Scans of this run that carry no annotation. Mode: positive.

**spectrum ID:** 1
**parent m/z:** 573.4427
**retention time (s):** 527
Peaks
(133.088 1), (209.009 1), (261.114 3), (337.107 8), (365.143 5),
(366.149 1), (570.446 1), (571.421 2), (573.443 100)
//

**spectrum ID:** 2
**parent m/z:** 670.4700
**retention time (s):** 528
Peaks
(117.093 6), (157.107 3), (175.136 3), (233.179 2), (313.205 2),
(365.143 2), (389.258 2), (447.296 3), (505.344 2), (563.387 3),
(621.430 1), (667.521 6), (668.517 2), (670.467 100)
//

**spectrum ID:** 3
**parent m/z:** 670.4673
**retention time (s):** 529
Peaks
(117.093 4), (157.107 2), (175.137 3), (186.128 1), (331.215 1),
(389.258 3), (447.303 1), (505.341 2), (563.377 2), (621.427 2),
(622.435 2), (667.517 3), (668.523 1), (670.468 100)
//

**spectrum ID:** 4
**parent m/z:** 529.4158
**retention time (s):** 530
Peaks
(95.091 5), (527.387 8), (527.436 4), (529.417 100)
//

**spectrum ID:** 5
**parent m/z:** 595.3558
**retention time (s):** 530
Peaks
(149.063 1), (199.134 1), (243.178 1), (261.136 1), (465.218 3),
(466.224 1), (483.230 1), (493.287 1), (537.276 2), (539.290 15),
(540.297 5), (593.340 7), (593.451 1), (595.355 100)
//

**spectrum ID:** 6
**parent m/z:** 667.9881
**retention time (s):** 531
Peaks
(99.081 36), (117.094 89), (157.107 52), (157.124 41), (175.136 52),
(186.128 41), (233.179 61), (313.203 46), (389.259 70), (447.302 100),
(505.344 60), (563.384 46), (621.429 47), (665.504 49)
//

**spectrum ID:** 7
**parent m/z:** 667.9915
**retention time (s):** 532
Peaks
(99.081 33), (115.077 64), (117.093 100), (175.135 70), (186.129 31),
(233.180 55), (365.145 44), (389.257 70), (447.295 53), (505.341 45),
(563.383 65), (621.429 38), (665.460 36), (665.500 46)
//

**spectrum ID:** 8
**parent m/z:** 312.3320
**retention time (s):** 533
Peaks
(71.052 1), (88.078 19), (105.036 13), (149.063 27), (150.068 1),
(310.316 2), (312.332 100)
//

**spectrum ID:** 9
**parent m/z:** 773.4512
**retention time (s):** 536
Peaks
(337.112 25), (338.115 5), (459.331 100), (460.335 34), (461.338 4)
//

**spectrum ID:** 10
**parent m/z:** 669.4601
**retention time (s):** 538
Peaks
(115.075 7), (143.108 5), (151.005 6), (169.015 14), (179.002 5),
(187.027 7), (197.011 12), (215.019 6), (365.142 13), (666.470 5),
(666.509 9), (667.451 9), (667.493 8), (669.461 100)
//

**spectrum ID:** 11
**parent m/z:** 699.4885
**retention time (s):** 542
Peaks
(117.094 3), (175.137 2), (186.127 2), (233.180 2), (313.204 1),
(331.210 1), (389.255 3), (447.301 3), (505.341 4), (563.387 3),
(621.434 2), (679.474 2), (696.486 1), (699.488 100)
//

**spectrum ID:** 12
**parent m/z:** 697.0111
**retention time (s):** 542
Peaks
(117.093 100), (157.107 40), (175.136 54), (186.127 51), (233.177 62),
(331.211 33), (389.257 71), (447.298 82), (505.345 71), (563.388 54),
(621.431 40), (679.474 41), (693.462 70), (695.483 56)
//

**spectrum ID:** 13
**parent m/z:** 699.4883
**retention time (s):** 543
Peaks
(117.093 4), (157.107 1), (175.137 3), (186.128 2), (233.177 2),
(313.202 1), (389.257 4), (447.301 4), (505.343 3), (506.346 2),
(563.384 3), (621.431 3), (679.474 2), (699.488 100)
//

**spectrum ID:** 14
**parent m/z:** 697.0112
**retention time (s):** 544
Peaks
(117.093 94), (157.125 40), (175.136 81), (233.179 66), (389.256 69),
(447.300 84), (448.302 33), (505.344 100), (563.386 73), (621.424 40),
(679.466 34), (693.464 99), (694.466 79), (695.468 38)
//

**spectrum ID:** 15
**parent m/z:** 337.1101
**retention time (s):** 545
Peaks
(256.267 6), (298.317 28), (299.318 3), (337.109 100)
//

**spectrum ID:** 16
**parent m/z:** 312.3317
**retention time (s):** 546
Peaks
(105.036 31), (149.062 100), (312.334 66)
//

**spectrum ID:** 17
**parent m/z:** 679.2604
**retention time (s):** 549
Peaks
(117.092 2), (175.136 3), (337.111 50), (338.114 9), (339.113 2),
(365.142 100), (366.146 23), (367.146 2), (677.464 6)
//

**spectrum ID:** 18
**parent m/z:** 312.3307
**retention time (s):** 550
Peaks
(105.036 41), (149.063 100), (312.330 27)
//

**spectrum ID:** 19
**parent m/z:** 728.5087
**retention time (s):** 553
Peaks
(117.093 5), (157.105 2), (175.136 2), (186.126 2), (233.180 3),
(389.258 5), (447.298 5), (505.343 3), (563.385 4), (621.429 2),
(679.471 2), (724.977 3), (725.484 2), (728.509 100)
//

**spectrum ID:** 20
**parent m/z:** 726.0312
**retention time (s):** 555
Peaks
(117.093 100), (157.124 43), (175.135 51), (186.128 54), (233.178 62),
(389.257 60), (447.299 88), (505.343 78), (563.381 63), (621.427 53),
(679.468 45), (723.402 77), (724.410 43), (724.476 41)
//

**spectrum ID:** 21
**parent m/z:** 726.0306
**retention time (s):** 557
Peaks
(115.077 66), (117.093 98), (175.136 82), (186.127 44), (233.178 55),
(331.212 48), (337.110 61), (389.255 85), (447.298 100), (505.341 72),
(563.383 57), (621.429 63), (679.465 50), (723.404 42)
//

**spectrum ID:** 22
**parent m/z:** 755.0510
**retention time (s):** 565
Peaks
(117.093 100), (157.106 41), (157.125 33), (175.136 82), (186.127 51),
(233.177 40), (389.257 54), (447.298 93), (505.341 62), (563.385 72),
(621.423 49), (679.465 45), (680.469 24), (737.509 32)
//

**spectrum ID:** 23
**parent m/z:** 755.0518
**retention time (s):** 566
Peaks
(115.078 27), (117.093 100), (157.105 53), (157.125 34), (175.135 89),
(186.128 61), (233.178 47), (389.256 74), (447.298 97), (505.340 83),
(563.385 69), (621.423 49), (679.468 56), (737.515 37)
//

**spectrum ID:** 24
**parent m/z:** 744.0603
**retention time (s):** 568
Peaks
(99.082 26), (115.078 42), (117.093 100), (157.125 37), (175.135 70),
(233.178 46), (331.213 25), (389.256 67), (447.298 91), (505.340 83),
(563.383 63), (621.427 51), (679.468 50), (737.507 34)
//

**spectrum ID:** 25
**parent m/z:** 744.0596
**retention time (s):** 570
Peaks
(99.083 28), (115.078 85), (117.093 100), (157.124 31), (175.136 68),
(233.178 52), (389.254 69), (445.283 37), (447.298 63), (505.343 68),
(563.384 52), (621.424 40), (679.468 36), (737.508 32)
//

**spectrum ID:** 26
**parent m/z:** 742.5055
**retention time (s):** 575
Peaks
(87.046 8), (115.078 2), (117.093 4), (157.124 3), (175.136 5),
(184.076 4), (337.109 3), (417.249 2), (447.296 3), (621.426 2),
(679.468 3), (737.515 3), (740.573 5), (742.505 100)
//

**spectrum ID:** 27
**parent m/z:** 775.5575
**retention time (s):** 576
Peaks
(99.082 32), (117.093 100), (157.109 30), (157.124 38), (175.135 79),
(233.179 36), (389.256 68), (447.299 75), (505.341 61), (506.344 30),
(563.381 54), (621.421 45), (679.466 30), (737.514 32)
//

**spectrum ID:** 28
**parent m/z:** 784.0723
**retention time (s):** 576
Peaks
(117.093 100), (157.108 35), (157.124 41), (175.135 65), (184.076 42),
(186.127 47), (215.148 30), (233.177 33), (389.255 61), (447.296 79),
(505.342 73), (563.383 76), (621.428 69), (679.467 46)
//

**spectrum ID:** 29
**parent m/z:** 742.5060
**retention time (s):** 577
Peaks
(87.046 7), (157.124 3), (175.134 4), (184.075 4), (200.124 6),
(203.132 4), (365.138 4), (505.345 3), (603.540 6), (679.472 3),
(720.010 4), (739.573 5), (740.575 4), (742.507 100)
//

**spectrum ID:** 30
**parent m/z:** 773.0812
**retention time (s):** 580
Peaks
(115.077 51), (117.093 100), (157.106 37), (157.124 42), (175.136 74),
(233.178 49), (331.214 29), (389.254 64), (447.297 78), (505.341 68),
(563.383 59), (621.423 50), (679.467 47), (737.509 30)
//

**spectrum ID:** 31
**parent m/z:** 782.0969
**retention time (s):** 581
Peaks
(115.078 47), (117.092 85), (157.107 29), (157.123 47), (175.136 63),
(186.127 51), (233.178 46), (389.256 84), (447.298 100), (505.340 87),
(563.383 69), (621.424 75), (679.468 57), (737.510 57)
//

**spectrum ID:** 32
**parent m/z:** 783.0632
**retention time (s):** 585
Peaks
(99.083 54), (115.078 59), (117.093 59), (157.125 67), (175.135 81),
(184.077 59), (186.129 56), (233.179 54), (389.255 41), (447.300 71),
(505.339 67), (563.381 100), (621.423 52), (679.467 68)
//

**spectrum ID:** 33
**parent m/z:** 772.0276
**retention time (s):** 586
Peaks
(115.077 8), (117.092 10), (157.126 8), (175.135 10), (389.256 6),
(445.284 7), (447.301 7), (505.339 7), (563.380 7), (621.422 6),
(679.472 6), (737.512 6), (770.516 7), (772.028 100)
//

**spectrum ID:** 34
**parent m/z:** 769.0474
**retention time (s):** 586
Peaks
(87.046 100), (99.083 88), (115.077 71), (117.092 67), (157.124 99),
(175.136 61), (200.121 53), (233.174 51), (475.291 48), (505.341 42),
(563.377 67), (621.428 38), (679.467 51), (748.529 44)
//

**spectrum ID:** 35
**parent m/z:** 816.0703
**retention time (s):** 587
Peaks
(117.092 6), (157.106 3), (175.136 5), (186.125 4), (389.254 5),
(447.297 6), (505.339 4), (563.381 4), (621.425 4), (679.466 3),
(680.468 3), (737.508 4), (814.561 4), (816.072 100)
//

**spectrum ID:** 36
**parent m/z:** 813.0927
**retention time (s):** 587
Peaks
(117.092 100), (157.125 41), (175.136 93), (186.127 47), (233.178 66),
(389.257 69), (447.296 70), (505.338 82), (563.383 76), (621.426 58),
(679.461 49), (737.511 47), (738.512 27), (795.555 35)
//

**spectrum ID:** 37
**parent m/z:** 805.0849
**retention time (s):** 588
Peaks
(115.076 24), (117.093 100), (157.105 24), (157.122 27), (175.135 69),
(186.125 27), (233.177 54), (389.253 50), (447.298 56), (505.341 50),
(563.381 43), (621.429 38), (679.466 48), (737.509 32)
//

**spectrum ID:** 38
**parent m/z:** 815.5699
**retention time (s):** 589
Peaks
(117.093 5), (157.106 3), (175.135 3), (186.127 4), (233.179 3),
(389.254 4), (447.298 6), (505.338 6), (563.381 5), (621.425 5),
(679.467 4), (737.508 4), (795.552 3), (815.570 100)
//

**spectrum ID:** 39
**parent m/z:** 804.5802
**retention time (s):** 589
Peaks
(99.082 33), (115.077 43), (117.093 100), (157.124 44), (175.135 83),
(186.125 36), (233.178 50), (389.256 59), (447.296 73), (505.342 63),
(563.384 54), (621.424 48), (679.468 50), (737.509 41)
//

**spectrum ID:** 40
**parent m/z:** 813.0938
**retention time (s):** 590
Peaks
(115.078 37), (117.092 100), (157.106 40), (157.125 45), (175.135 75),
(186.127 59), (233.178 57), (389.256 78), (447.298 91), (505.340 89),
(563.381 76), (621.426 73), (679.468 72), (737.507 66)
//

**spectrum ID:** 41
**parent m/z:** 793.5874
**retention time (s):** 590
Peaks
(87.046 32), (99.083 34), (108.088 80), (115.077 39), (117.093 100),
(137.108 30), (157.124 43), (166.132 16), (175.135 87), (233.177 39),
(291.220 17), (309.231 11), (337.106 13), (367.275 12)
//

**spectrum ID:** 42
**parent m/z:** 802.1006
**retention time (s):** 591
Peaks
(115.077 38), (117.093 100), (157.125 36), (175.135 79), (186.127 40),
(233.178 45), (389.255 72), (447.296 81), (505.341 69), (563.382 61),
(621.424 61), (679.467 59), (737.510 35), (795.551 33)
//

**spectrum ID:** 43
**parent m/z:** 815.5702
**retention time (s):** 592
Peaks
(117.093 4), (157.106 2), (175.135 4), (186.127 4), (233.177 2),
(389.255 4), (447.298 6), (505.340 6), (563.382 5), (621.424 5),
(679.465 5), (737.508 4), (795.549 2), (815.570 100)
//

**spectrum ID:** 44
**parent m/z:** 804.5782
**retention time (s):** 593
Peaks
(99.082 30), (115.077 44), (117.093 100), (157.107 32), (157.125 54),
(175.136 91), (233.178 51), (389.255 66), (447.297 73), (505.340 73),
(563.381 63), (621.424 55), (679.465 53), (737.508 39)
//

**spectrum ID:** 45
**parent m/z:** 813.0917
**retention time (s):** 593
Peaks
(115.077 36), (117.093 87), (157.124 39), (175.135 72), (186.127 52),
(233.178 47), (389.254 73), (447.297 100), (505.339 86), (563.382 84),
(621.423 77), (679.467 76), (737.510 60), (795.554 40)
//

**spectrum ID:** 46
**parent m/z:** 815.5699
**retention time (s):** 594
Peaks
(117.092 4), (157.106 3), (157.124 2), (175.135 4), (186.126 3),
(389.255 5), (447.298 7), (505.340 6), (563.382 5), (621.423 6),
(679.465 4), (737.510 4), (795.552 2), (815.570 100)
//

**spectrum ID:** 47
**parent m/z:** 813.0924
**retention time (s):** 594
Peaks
(99.082 34), (117.093 99), (157.105 57), (175.136 77), (186.126 67),
(233.177 50), (389.256 71), (447.296 100), (505.339 90), (563.383 93),
(621.425 85), (679.466 71), (737.511 54), (795.552 47)
//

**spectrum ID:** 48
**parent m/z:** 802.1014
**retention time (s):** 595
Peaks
(115.078 44), (117.093 85), (157.107 23), (157.124 31), (175.135 68),
(233.177 37), (389.254 67), (447.297 69), (505.339 48), (563.383 61),
(621.423 47), (679.469 48), (737.507 33), (800.547 100)
//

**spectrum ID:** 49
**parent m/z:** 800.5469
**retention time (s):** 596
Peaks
(99.083 21), (115.077 25), (117.092 34), (157.124 27), (175.136 36),
(233.178 21), (389.254 25), (447.299 29), (505.338 27), (563.381 26),
(621.424 25), (679.462 23), (737.505 14), (800.547 100)
//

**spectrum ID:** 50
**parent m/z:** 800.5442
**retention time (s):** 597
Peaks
(87.045 10), (115.077 16), (117.093 15), (157.124 10), (175.135 12),
(233.179 8), (389.256 15), (447.300 13), (505.337 12), (563.383 11),
(621.425 8), (679.466 8), (737.510 8), (800.544 100)
//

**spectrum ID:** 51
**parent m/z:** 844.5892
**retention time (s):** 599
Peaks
(117.093 7), (157.104 5), (175.136 5), (186.127 4), (215.145 4),
(233.178 4), (447.297 6), (505.340 7), (563.384 8), (679.464 6),
(737.505 6), (841.920 4), (842.260 4), (844.590 100)
//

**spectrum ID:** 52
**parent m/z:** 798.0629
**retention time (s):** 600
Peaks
(87.045 100), (99.081 29), (115.074 32), (117.093 73), (157.126 66),
(175.135 68), (186.127 29), (337.103 31), (389.259 28), (475.292 35),
(563.375 33), (679.461 37), (795.538 80), (796.553 31)
//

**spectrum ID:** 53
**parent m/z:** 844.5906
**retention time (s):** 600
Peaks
(117.093 6), (157.124 3), (175.136 5), (186.127 7), (215.149 3),
(389.253 6), (447.296 5), (505.338 7), (563.381 7), (621.425 6),
(679.468 6), (737.508 5), (841.923 3), (844.590 100)
//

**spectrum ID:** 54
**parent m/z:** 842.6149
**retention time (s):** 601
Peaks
(99.082 32), (117.093 100), (157.123 34), (175.135 88), (186.126 64),
(233.175 39), (389.256 50), (447.296 69), (505.338 84), (563.381 86),
(621.424 75), (679.466 71), (737.509 62), (795.554 44)
//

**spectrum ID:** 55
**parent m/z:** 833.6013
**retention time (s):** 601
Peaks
(115.078 32), (117.093 100), (157.124 33), (175.135 64), (186.127 29),
(233.176 38), (389.253 49), (447.298 53), (505.338 41), (563.382 49),
(621.423 37), (679.465 43), (737.512 33), (795.555 30)
//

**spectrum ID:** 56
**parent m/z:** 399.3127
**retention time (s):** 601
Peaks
(115.966 11), (116.974 7), (399.312 100)
//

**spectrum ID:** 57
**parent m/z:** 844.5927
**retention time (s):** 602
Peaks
(117.093 7), (157.106 3), (157.124 4), (175.135 5), (186.126 4),
(389.256 6), (447.298 8), (505.338 6), (563.381 7), (621.422 6),
(679.466 7), (737.507 5), (795.551 4), (844.591 100)
//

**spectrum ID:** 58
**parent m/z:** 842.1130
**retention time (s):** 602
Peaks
(117.093 100), (157.124 44), (175.136 84), (186.127 72), (233.177 55),
(389.256 83), (447.299 72), (505.339 87), (563.382 83), (621.423 87),
(622.428 39), (679.467 75), (737.509 64), (795.551 46)
//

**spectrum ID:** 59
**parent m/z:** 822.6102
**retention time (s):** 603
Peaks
(87.045 38), (99.082 23), (101.097 14), (108.087 86), (115.077 51),
(117.093 100), (137.108 34), (157.124 52), (166.130 23), (175.135 91),
(233.178 53), (291.218 15), (367.272 14), (425.315 13)
//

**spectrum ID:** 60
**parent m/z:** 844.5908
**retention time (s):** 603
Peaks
(117.093 6), (157.105 3), (157.124 3), (175.135 5), (186.127 4),
(389.255 6), (447.298 7), (505.339 7), (563.381 7), (621.423 7),
(679.465 6), (737.511 5), (795.552 3), (844.590 100)
//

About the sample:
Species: Homo sapiens
Mass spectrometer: maXis
Preparation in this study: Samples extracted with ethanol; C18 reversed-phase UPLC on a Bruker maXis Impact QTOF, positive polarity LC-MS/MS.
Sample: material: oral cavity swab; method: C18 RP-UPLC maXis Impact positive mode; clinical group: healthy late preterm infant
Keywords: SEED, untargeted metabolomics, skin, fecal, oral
